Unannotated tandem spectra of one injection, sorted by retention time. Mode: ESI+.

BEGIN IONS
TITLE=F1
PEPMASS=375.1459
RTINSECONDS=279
70.066 63
83.051 64
86.098 67
95.050 55
109.066 57
135.082 49
147.082 50
157.103 47
159.082 49
213.093 47
269.120 56
283.137 56
311.130 52
329.108 49
329.142 63
343.130 53
357.142 100
358.133 49
END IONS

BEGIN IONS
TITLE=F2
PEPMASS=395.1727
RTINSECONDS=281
95.050 53
109.065 68
135.081 58
175.076 52
185.097 51
215.108 58
229.088 53
241.124 51
243.103 57
257.118 61
303.126 58
317.105 60
331.120 70
349.134 56
377.131 100
377.169 84
378.120 52
378.160 82
END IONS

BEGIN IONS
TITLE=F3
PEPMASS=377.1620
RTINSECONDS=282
95.050 48
109.066 54
119.086 49
185.097 46
201.092 41
211.113 43
227.108 49
257.119 48
280.229 57
313.145 52
317.146 43
331.120 47
331.160 40
332.154 53
345.146 58
359.120 72
359.159 100
360.149 57
END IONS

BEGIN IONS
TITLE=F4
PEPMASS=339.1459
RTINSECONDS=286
88.040 88
93.071 56
95.087 76
103.040 69
121.066 57
163.076 56
173.097 70
189.092 57
191.108 59
201.092 60
203.107 78
262.109 65
266.104 79
276.127 59
280.156 64
307.131 56
321.141 96
322.130 100
END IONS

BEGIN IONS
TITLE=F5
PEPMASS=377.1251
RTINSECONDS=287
70.066 53
83.050 49
86.097 48
95.050 54
107.087 49
215.108 54
239.108 48
257.119 55
285.115 64
313.146 75
317.150 51
331.120 60
331.159 52
345.145 71
359.114 72
359.160 73
360.145 52
377.131 100
END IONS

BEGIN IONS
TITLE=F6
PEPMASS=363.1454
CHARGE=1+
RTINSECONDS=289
109.066 49
119.087 48
121.065 51
157.102 55
173.097 52
201.091 53
211.113 59
229.123 52
257.119 58
271.135 51
299.130 85
317.143 80
318.137 60
327.126 47
331.130 59
345.140 100
345.214 60
346.131 84
END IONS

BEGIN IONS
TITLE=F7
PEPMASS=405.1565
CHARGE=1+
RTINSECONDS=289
69.035 27
81.071 30
83.050 34
95.050 32
109.066 30
119.087 26
133.102 27
173.097 31
185.097 27
239.107 36
313.146 28
341.142 34
345.142 33
359.153 37
373.140 29
387.150 53
388.140 43
405.162 100
END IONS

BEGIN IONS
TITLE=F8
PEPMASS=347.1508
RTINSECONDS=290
83.050 45
86.097 49
93.071 44
109.066 57
122.061 51
143.086 39
160.076 44
171.118 47
199.113 45
202.087 100
227.107 53
241.122 47
245.180 44
255.139 51
301.110 40
301.147 59
329.145 62
330.139 49
END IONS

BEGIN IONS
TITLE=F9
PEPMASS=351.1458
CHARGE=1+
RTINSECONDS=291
123.082 47
161.096 52
185.097 48
199.113 48
203.108 47
227.107 62
241.124 57
245.118 61
273.118 48
274.110 47
287.130 72
288.127 53
291.129 51
302.103 66
305.143 68
319.132 86
333.141 100
334.131 84
END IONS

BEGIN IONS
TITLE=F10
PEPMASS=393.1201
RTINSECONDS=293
83.050 35
159.081 35
171.118 37
175.076 37
199.113 38
201.092 34
213.092 32
227.109 41
241.124 33
255.104 32
269.119 42
329.141 57
347.115 43
347.152 38
357.136 35
361.142 36
375.149 80
376.140 100
END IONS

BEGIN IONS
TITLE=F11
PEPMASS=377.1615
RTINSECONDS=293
72.082 59
81.071 51
86.098 70
95.050 55
109.066 57
119.087 56
173.097 51
215.108 53
243.104 52
285.115 57
295.135 52
313.145 76
331.123 73
331.159 75
332.152 55
359.114 79
359.160 100
360.148 67
END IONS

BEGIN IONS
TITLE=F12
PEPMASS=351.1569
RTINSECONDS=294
157.102 28
161.097 29
203.108 23
215.108 23
241.122 26
245.118 24
259.099 23
273.116 25
274.109 24
287.130 37
291.130 26
302.103 24
305.142 43
306.137 28
319.133 53
333.140 58
334.131 46
351.154 100
END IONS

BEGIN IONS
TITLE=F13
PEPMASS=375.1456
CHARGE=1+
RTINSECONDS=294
70.066 65
86.097 63
93.071 47
95.050 55
107.086 59
109.066 50
135.081 57
157.102 48
175.077 48
183.118 47
206.119 77
211.113 48
213.130 46
216.160 56
241.124 66
329.143 100
357.140 68
358.131 55
END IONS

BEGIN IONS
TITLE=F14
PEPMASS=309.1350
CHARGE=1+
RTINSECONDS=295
59.050 51
109.066 49
119.086 52
124.077 49
145.102 50
161.097 65
175.076 54
189.091 54
192.139 51
203.107 64
217.123 54
232.097 50
245.117 70
263.127 53
264.126 77
277.120 62
291.130 66
292.120 100
END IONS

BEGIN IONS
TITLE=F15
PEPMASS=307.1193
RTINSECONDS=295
124.077 46
138.092 57
149.061 100
159.081 47
161.097 47
164.071 78
173.097 66
201.091 52
206.119 99
215.108 53
218.119 48
261.115 68
262.145 84
275.140 72
278.139 48
289.115 74
290.108 47
290.142 54
END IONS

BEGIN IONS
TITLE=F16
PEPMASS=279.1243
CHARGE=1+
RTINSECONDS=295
105.071 56
119.086 67
124.077 54
131.086 56
145.102 66
149.024 97
159.081 72
173.097 87
187.112 82
191.107 57
201.092 57
215.107 72
219.100 68
233.117 100
234.113 91
261.116 79
262.109 94
262.146 70
END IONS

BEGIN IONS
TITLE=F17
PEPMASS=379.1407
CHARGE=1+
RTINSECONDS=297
120.082 34
157.102 33
173.097 32
227.108 31
245.117 39
255.103 32
269.118 32
273.115 42
287.131 41
315.126 52
316.121 69
333.136 54
347.124 43
347.162 52
361.132 78
361.177 55
362.167 33
379.145 100
END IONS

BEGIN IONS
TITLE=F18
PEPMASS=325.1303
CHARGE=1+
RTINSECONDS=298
59.050 65
103.076 64
107.087 51
109.066 50
173.097 61
177.092 61
191.107 56
201.092 52
205.087 54
219.102 76
233.117 51
247.095 53
261.114 76
279.125 73
289.109 49
307.122 86
308.115 77
325.134 100
END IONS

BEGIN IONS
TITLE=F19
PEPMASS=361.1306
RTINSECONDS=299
83.050 26
86.098 25
93.071 25
107.086 30
109.066 23
121.066 25
185.097 23
213.128 23
255.102 33
297.118 27
297.150 27
301.113 22
315.125 34
315.162 30
343.124 36
343.161 25
344.153 25
361.134 100
END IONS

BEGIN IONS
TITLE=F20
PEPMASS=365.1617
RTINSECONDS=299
119.086 57
171.117 63
173.097 57
187.113 72
199.113 55
215.108 61
227.107 57
245.118 64
273.115 62
301.109 76
301.145 84
319.119 73
319.159 54
329.140 66
333.145 63
347.116 79
347.155 100
348.148 90
END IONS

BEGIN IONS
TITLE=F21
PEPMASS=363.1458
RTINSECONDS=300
93.071 47
105.071 52
157.102 48
173.097 50
185.097 56
201.092 53
211.113 54
215.108 50
229.122 63
253.124 48
257.117 71
271.135 53
299.131 75
303.127 66
317.141 100
345.139 100
346.132 54
346.167 49
END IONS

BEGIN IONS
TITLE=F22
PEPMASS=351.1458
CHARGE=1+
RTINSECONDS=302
109.066 55
157.102 49
173.098 60
189.092 46
199.112 50
201.092 52
203.108 52
227.107 64
245.117 71
273.116 55
287.130 98
305.140 54
306.136 59
315.125 58
319.130 61
333.140 100
334.132 90
334.170 53
END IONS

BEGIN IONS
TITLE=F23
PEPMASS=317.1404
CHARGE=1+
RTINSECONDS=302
86.098 58
93.071 41
95.087 38
107.087 39
109.066 40
119.086 42
130.051 41
157.102 44
183.117 39
211.113 53
215.106 43
225.129 44
229.121 41
243.138 41
257.121 45
271.135 68
299.133 48
302.043 100
END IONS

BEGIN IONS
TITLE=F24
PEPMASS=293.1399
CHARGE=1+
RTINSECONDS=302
109.066 36
119.087 37
124.076 47
159.081 40
159.117 44
173.097 40
187.113 48
188.107 40
190.087 90
201.091 41
230.118 48
233.115 45
234.113 70
247.095 38
247.138 36
248.129 88
275.136 56
276.125 100
END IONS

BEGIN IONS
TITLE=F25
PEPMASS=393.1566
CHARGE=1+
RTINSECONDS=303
105.071 38
109.065 50
173.097 41
199.113 38
201.092 42
227.108 47
269.118 42
283.135 57
287.131 42
301.147 39
315.127 40
329.141 62
333.140 42
347.153 50
357.134 49
375.150 71
376.138 50
393.160 100
END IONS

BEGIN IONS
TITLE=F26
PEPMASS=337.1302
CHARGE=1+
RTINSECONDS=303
107.087 38
119.086 38
145.102 38
164.071 65
173.096 41
175.076 36
175.113 40
203.108 40
231.103 52
245.116 42
259.096 48
273.115 53
291.127 48
319.123 76
319.163 49
320.118 45
320.150 45
337.135 100
END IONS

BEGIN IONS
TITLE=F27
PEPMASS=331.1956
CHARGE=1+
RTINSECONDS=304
81.071 32
86.098 16
93.071 23
95.050 12
95.086 22
105.071 12
107.087 22
109.066 12
121.066 13
121.102 12
123.118 17
135.081 18
173.133 17
285.116 13
285.147 14
299.104 13
313.150 13
331.198 100
END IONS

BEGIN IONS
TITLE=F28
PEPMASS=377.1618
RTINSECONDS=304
93.071 56
95.050 50
107.087 55
157.102 54
161.097 54
183.118 52
199.113 51
211.113 63
215.107 55
229.124 53
234.151 63
243.104 54
271.134 58
331.159 74
345.145 100
359.112 88
359.160 83
360.149 77
END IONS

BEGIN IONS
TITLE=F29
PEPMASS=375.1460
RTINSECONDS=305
81.071 25
83.050 24
93.071 27
95.050 26
105.071 28
107.086 23
109.066 34
174.114 31
234.149 25
241.124 34
269.119 26
283.134 27
329.141 33
330.137 24
357.136 41
357.181 28
358.128 31
375.151 100
END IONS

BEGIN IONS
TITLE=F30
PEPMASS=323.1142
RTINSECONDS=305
119.086 45
161.097 51
173.097 60
189.092 66
192.139 50
217.086 56
217.122 48
231.101 57
245.118 45
259.096 49
277.108 60
287.130 49
290.162 86
291.134 55
305.111 56
305.143 85
306.136 88
323.119 100
END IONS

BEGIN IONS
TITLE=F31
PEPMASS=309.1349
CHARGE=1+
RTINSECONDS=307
59.050 77
101.061 50
119.087 59
133.102 52
161.097 56
175.076 52
175.113 59
189.092 61
203.108 100
217.123 64
245.118 71
249.115 51
250.110 52
263.127 64
264.126 51
277.120 59
291.129 80
292.120 70
END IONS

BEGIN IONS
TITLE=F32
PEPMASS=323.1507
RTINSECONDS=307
145.102 72
161.097 54
189.092 68
203.107 61
217.086 73
217.123 55
231.103 64
231.138 60
249.091 75
259.096 55
259.134 63
277.110 70
277.146 61
291.135 60
305.107 55
305.144 100
306.136 89
306.207 75
END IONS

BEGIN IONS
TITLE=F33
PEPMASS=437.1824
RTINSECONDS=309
83.050 74
93.071 55
95.050 75
107.086 63
109.066 79
123.081 68
135.081 57
147.081 60
173.097 62
213.092 54
227.107 59
285.114 58
331.121 59
373.126 66
391.137 55
401.168 55
419.135 53
419.184 100
END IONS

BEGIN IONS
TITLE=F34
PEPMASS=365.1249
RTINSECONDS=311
173.097 56
227.108 54
241.122 60
259.105 92
273.117 57
277.120 61
287.099 61
287.132 57
291.131 86
301.110 56
301.144 76
305.109 71
319.122 71
319.161 54
337.140 100
347.112 67
347.156 82
348.144 65
END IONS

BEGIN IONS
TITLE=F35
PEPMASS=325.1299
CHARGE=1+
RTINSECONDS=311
109.066 77
133.102 65
145.102 69
159.081 71
161.097 78
173.097 82
175.113 71
177.092 88
201.092 84
205.086 76
215.107 63
219.102 92
247.095 68
261.113 96
279.123 83
307.122 100
308.119 64
308.152 62
END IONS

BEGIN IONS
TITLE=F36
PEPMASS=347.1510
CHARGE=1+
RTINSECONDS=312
107.086 44
119.086 45
145.102 44
157.102 49
171.118 50
199.113 42
213.092 47
227.107 55
229.145 66
241.123 57
255.140 57
283.135 62
287.131 52
301.111 46
301.146 100
329.107 63
329.144 77
330.140 54
END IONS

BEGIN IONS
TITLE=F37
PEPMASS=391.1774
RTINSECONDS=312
86.097 76
95.050 60
109.066 76
119.086 64
149.024 100
157.102 68
195.118 60
201.092 71
229.123 57
239.108 61
257.119 63
285.114 82
299.132 59
327.126 65
345.136 92
373.132 72
373.169 77
374.162 66
END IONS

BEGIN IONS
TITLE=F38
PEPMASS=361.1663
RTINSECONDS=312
83.050 79
93.071 72
95.050 78
109.066 99
114.092 82
157.102 74
227.108 92
241.122 88
255.102 78
255.139 73
269.120 92
297.151 91
301.148 73
315.126 97
315.161 100
343.120 96
343.163 93
344.153 90
END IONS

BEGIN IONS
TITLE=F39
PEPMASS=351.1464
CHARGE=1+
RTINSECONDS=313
109.066 37
123.081 40
157.102 39
187.112 36
199.113 42
203.107 39
227.108 43
231.101 40
241.122 35
245.117 42
259.134 39
287.130 63
305.141 50
315.124 39
319.130 42
333.136 68
334.131 41
351.151 100
END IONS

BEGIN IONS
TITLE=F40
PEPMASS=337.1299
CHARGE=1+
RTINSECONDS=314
83.050 60
124.077 78
145.102 55
157.102 54
159.118 59
187.113 55
189.092 63
203.107 60
215.108 58
217.122 59
231.102 100
245.093 78
273.112 68
291.124 90
301.109 55
319.123 83
319.159 70
320.152 68
END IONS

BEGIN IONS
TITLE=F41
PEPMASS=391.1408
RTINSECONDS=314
83.050 53
86.098 80
107.087 60
109.066 54
149.024 77
157.102 49
241.123 44
257.119 42
299.129 48
327.125 64
331.121 44
345.133 70
359.159 44
373.128 62
373.170 52
374.120 48
374.163 45
391.137 100
END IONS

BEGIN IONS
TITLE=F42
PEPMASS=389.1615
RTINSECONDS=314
81.071 54
86.098 61
93.071 76
95.050 59
107.087 68
109.066 70
119.087 60
183.118 61
213.093 57
220.134 86
283.137 67
325.146 92
329.143 56
343.122 61
343.158 96
346.240 71
371.153 100
372.148 93
END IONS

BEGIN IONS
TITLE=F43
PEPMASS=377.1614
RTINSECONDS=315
95.050 24
107.086 28
109.066 26
121.065 24
159.081 25
211.113 25
215.107 28
229.123 23
271.135 28
285.117 26
313.145 39
331.121 25
331.157 38
345.145 32
359.116 23
359.156 53
360.146 31
377.167 100
END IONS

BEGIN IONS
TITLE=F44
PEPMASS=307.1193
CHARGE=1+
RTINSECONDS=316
119.086 46
124.076 58
145.102 47
152.071 51
159.081 46
161.097 45
173.097 60
182.119 53
183.122 100
184.124 86
187.113 56
201.091 51
215.107 73
243.102 46
261.115 67
289.113 61
289.149 51
290.141 54
END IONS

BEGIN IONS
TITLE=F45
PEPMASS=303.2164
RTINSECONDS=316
82.066 13
91.055 1
105.034 9
108.082 3
119.050 3
122.097 1
150.092 5
182.118 100
214.160 3
229.183 6
230.187 3
272.129 1
303.216 24
END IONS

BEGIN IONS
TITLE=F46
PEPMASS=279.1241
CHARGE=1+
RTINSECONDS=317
81.071 41
105.071 43
119.086 50
145.102 60
149.024 60
173.097 71
187.112 54
191.107 49
201.092 46
207.102 41
215.107 49
219.100 57
233.116 71
234.113 59
261.116 62
262.109 51
262.145 41
279.128 100
END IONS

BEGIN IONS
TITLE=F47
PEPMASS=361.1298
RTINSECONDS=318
81.071 51
93.071 57
107.087 56
109.066 57
145.102 55
157.102 50
171.118 47
185.097 50
199.112 53
227.108 62
241.122 60
269.120 53
287.130 49
301.113 47
315.131 76
315.159 81
343.124 54
343.158 100
END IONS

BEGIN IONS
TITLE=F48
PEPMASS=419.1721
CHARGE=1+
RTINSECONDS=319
81.071 62
83.050 74
93.071 62
109.066 94
121.066 63
159.081 64
177.092 74
267.102 65
299.130 64
313.111 65
341.141 68
355.157 100
373.131 64
373.167 63
383.150 64
387.154 62
401.167 95
402.160 69
END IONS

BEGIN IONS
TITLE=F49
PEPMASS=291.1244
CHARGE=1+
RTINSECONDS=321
124.077 51
135.081 53
143.086 52
145.102 57
157.102 67
161.097 53
171.118 57
185.097 69
199.113 62
203.107 76
217.122 59
227.107 51
231.104 66
245.116 100
246.115 61
273.087 52
273.118 69
274.109 78
END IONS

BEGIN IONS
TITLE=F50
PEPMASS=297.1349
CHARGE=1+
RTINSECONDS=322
83.050 49
84.082 100
95.087 38
109.066 38
109.102 45
111.045 96
119.086 46
149.097 40
173.097 55
191.107 57
205.123 51
209.118 56
219.102 53
233.118 83
251.127 59
261.114 48
279.123 57
297.133 45
END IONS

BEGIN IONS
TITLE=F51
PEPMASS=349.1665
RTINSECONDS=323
83.050 64
119.086 58
171.118 59
173.097 62
199.113 55
201.092 62
215.107 75
229.123 78
243.139 63
257.118 84
285.149 79
289.111 59
303.125 100
303.162 70
317.113 76
331.127 81
331.158 96
332.151 69
END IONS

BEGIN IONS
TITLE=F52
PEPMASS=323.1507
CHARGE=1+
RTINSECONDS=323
105.071 59
107.087 60
109.066 64
119.087 82
145.102 66
161.097 70
173.097 71
175.113 69
189.092 69
199.112 60
203.107 68
217.087 73
217.123 81
259.134 71
278.141 60
291.136 100
305.142 87
306.136 77
END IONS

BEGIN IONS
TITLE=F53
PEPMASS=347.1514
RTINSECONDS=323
105.071 22
107.087 24
109.066 26
119.086 22
169.102 26
171.118 27
173.097 25
199.113 27
201.092 23
213.128 31
227.108 29
241.123 36
255.139 31
283.135 33
287.131 28
301.146 46
329.142 41
347.155 100
END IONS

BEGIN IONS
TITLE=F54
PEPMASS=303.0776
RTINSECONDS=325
82.066 4
105.034 4
109.066 2
119.086 2
150.092 2
157.102 2
171.118 2
182.118 35
214.160 14
215.164 4
229.184 36
230.187 11
257.127 4
259.056 3
286.047 5
287.052 58
288.054 21
303.078 100
END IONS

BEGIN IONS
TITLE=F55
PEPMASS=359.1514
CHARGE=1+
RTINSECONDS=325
83.050 35
86.098 56
93.071 28
95.050 28
95.087 25
105.071 26
109.066 32
119.086 35
135.081 34
145.101 26
161.097 28
211.111 26
253.126 27
256.228 44
299.137 26
313.145 42
341.141 30
359.156 100
END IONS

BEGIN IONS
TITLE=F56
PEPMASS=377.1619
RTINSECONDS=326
81.071 34
83.050 28
95.050 29
109.066 38
157.102 28
173.097 30
225.128 32
253.124 30
271.135 39
285.150 37
299.130 28
313.145 52
331.120 30
331.157 53
341.140 30
359.153 47
360.147 34
377.166 100
END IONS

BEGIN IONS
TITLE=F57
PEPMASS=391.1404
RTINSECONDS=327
86.097 48
95.050 47
107.086 52
120.081 40
135.081 46
149.024 67
227.108 38
253.124 41
257.118 49
313.110 40
327.126 50
327.161 45
331.121 38
345.136 58
345.173 48
373.131 38
373.172 81
391.137 100
END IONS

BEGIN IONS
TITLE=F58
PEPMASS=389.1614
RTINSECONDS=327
93.071 26
95.050 28
95.087 25
107.086 26
109.066 30
111.045 24
119.087 30
131.086 23
135.081 24
167.071 23
173.097 25
255.139 26
283.134 28
311.130 24
325.145 28
343.158 35
371.154 32
389.165 100
END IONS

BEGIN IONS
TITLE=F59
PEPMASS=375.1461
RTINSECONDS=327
81.071 58
93.071 29
105.071 27
107.086 29
109.066 55
123.081 27
135.081 27
137.060 29
141.092 68
227.108 28
241.122 36
269.121 29
283.135 34
311.130 31
329.141 53
343.093 29
357.137 45
375.149 100
END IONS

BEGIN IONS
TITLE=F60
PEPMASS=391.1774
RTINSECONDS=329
105.071 43
107.086 51
109.066 46
135.081 70
149.024 75
225.129 50
257.118 49
267.139 44
285.115 56
299.130 53
327.125 45
327.161 52
345.136 57
345.173 51
373.127 58
373.173 73
374.163 61
391.182 100
END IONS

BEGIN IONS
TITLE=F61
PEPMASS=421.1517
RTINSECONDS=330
60.046 90
69.035 59
86.098 80
95.050 62
107.087 61
109.066 89
120.082 62
125.097 79
135.081 59
173.097 60
216.176 74
283.134 59
297.115 61
315.125 66
357.135 91
403.135 100
403.184 59
421.153 64
END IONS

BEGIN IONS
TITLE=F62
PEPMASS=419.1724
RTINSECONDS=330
60.045 30
81.071 42
83.050 38
95.050 34
95.086 30
109.066 39
119.087 30
121.066 36
121.102 30
135.081 42
147.081 29
216.176 45
253.124 35
267.139 34
327.161 31
355.155 41
401.168 39
419.178 100
END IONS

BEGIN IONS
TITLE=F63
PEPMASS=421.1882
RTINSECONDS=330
60.046 100
69.035 60
83.050 62
85.030 58
86.098 55
93.071 55
95.050 68
105.071 56
107.087 63
109.066 59
119.086 59
125.097 77
216.176 80
269.119 67
357.134 55
375.143 68
403.135 75
403.191 59
END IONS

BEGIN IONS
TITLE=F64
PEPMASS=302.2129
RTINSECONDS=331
95.087 1
109.102 1
153.019 1
157.102 1
171.118 1
214.161 4
215.108 2
229.183 10
230.187 1
243.103 2
257.128 2
257.157 2
258.053 2
259.056 2
286.048 39
287.052 44
288.054 6
302.213 100
END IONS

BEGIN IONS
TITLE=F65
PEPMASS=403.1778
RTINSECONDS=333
83.050 33
86.097 36
93.071 29
95.050 26
107.087 30
109.066 38
119.087 30
121.066 28
123.082 28
135.082 31
147.082 26
151.077 28
163.077 25
339.160 28
357.137 29
357.178 34
385.173 33
403.183 100
END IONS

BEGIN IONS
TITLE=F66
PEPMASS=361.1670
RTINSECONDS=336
81.071 36
93.071 36
100.113 60
105.071 35
119.087 36
171.117 37
211.113 40
241.123 46
255.139 43
269.120 37
280.192 70
297.150 39
315.125 40
315.162 59
343.161 51
344.153 36
344.190 65
361.172 100
END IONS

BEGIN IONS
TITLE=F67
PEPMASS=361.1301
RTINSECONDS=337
81.071 38
95.050 38
100.113 82
107.087 44
119.087 37
241.123 42
255.138 47
269.119 40
280.192 62
287.130 36
297.150 56
301.114 35
315.126 46
315.162 63
343.119 38
343.159 73
344.190 55
361.134 100
END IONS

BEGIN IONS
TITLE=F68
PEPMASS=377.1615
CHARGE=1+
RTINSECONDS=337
81.071 49
95.050 48
107.087 54
109.066 66
133.102 53
206.155 100
227.108 47
253.124 62
271.135 71
285.114 47
285.150 68
299.130 63
313.145 83
317.142 70
331.156 67
341.140 65
359.155 81
360.146 51
END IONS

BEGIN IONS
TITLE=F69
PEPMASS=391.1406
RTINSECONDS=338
69.035 42
84.082 54
107.087 44
109.066 53
135.081 45
143.119 70
147.081 49
149.024 78
157.102 44
199.113 43
285.114 44
299.130 47
313.147 43
327.161 51
345.137 61
373.125 58
373.173 75
391.135 100
END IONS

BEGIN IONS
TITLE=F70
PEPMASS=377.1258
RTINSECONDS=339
81.071 59
83.050 50
95.050 47
105.071 49
107.087 61
109.066 55
145.102 48
206.155 97
225.129 54
257.120 52
267.140 48
285.151 63
299.131 61
313.146 88
317.142 47
331.157 100
341.142 50
359.154 100
END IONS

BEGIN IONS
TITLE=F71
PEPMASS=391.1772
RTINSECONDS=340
84.082 71
93.071 59
107.086 85
109.066 62
114.093 64
143.119 87
149.024 92
197.097 66
201.091 60
253.124 64
271.134 61
285.150 65
299.130 68
327.161 100
345.135 73
373.124 89
373.174 93
374.163 63
END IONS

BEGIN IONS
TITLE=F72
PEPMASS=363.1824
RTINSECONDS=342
107.086 58
119.086 53
157.102 55
187.112 55
201.092 54
215.107 71
229.123 55
253.123 58
257.119 87
271.135 56
280.193 59
285.114 67
299.130 81
299.165 54
303.125 71
317.141 83
345.136 100
345.173 54
END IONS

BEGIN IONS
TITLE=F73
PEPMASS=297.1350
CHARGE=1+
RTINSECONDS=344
107.086 59
109.066 67
111.045 58
119.086 63
121.066 55
123.081 65
135.081 61
149.097 63
173.097 67
177.092 67
191.108 96
205.123 64
219.102 100
233.118 90
251.126 57
261.113 60
279.122 91
297.132 76
END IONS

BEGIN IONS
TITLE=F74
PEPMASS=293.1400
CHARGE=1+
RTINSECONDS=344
119.086 40
131.086 34
133.102 33
145.102 36
159.081 31
159.118 42
173.097 40
187.113 53
201.092 31
201.129 34
215.107 36
229.123 52
233.117 48
247.133 57
248.131 33
275.131 52
276.126 44
293.143 100
END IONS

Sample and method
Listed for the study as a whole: Synechococcus, environmental samples
Mass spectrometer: Q Exactive
Method: Pos mode, MS2
Data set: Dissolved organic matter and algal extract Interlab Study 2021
